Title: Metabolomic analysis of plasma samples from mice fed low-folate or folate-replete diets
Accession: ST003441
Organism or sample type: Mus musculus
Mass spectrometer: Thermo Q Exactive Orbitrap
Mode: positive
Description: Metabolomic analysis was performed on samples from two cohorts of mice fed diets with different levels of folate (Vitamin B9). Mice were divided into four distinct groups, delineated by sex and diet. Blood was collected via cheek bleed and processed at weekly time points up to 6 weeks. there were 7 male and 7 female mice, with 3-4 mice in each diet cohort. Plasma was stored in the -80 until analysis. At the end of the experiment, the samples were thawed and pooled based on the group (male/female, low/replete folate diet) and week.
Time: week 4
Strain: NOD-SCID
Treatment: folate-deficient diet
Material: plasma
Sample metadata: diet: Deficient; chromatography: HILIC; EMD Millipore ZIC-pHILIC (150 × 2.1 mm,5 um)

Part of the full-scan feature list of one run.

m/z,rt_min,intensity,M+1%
103.087,0.10,7.8e5,-
111.092,0.10,6.7e5,-
87.092,0.10,5.2e5,-
128.118,0.10,5.0e5,-
87.055,0.10,1.5e5,-
119.082,0.10,1.1e5,-
87.092,0.30,2.5e5,-
111.092,0.30,2.4e5,-
103.087,0.32,4.0e5,-
153.114,0.32,2.9e5,-
172.072,0.32,2.1e5,-
151.098,0.42,2.7e5,-
128.118,0.44,1.6e5,-
119.082,0.62,9.9e4,-
89.060,0.79,8.2e5,-
114.091,0.79,7.5e5,-
151.098,0.81,4.0e5,-
89.060,0.91,7.6e5,-
151.098,0.95,3.9e5,-
111.092,0.95,2.2e5,-
89.060,1.05,8.2e5,-
153.114,1.05,3.8e5,-
87.092,1.05,3.2e5,-
128.118,1.05,2.7e5,-
192.124,1.05,1.0e5,-
169.108,1.05,9.3e4,-
99.092,1.05,8.8e4,-
212.081,1.09,1.1e5,-
95.060,1.17,9.1e5,-
105.954,1.19,9.9e4,-
212.175,1.23,1.3e5,-
211.181,1.29,1.0e5,-
151.098,1.31,3.4e5,-
153.114,1.31,2.5e5,-
145.986,1.35,1.7e5,-
103.955,1.42,2.0e5,-
235.913,1.44,2.7e5,-
212.015,1.48,1.3e5,-
89.616,1.50,5.2e5,-
103.087,1.50,3.9e5,-
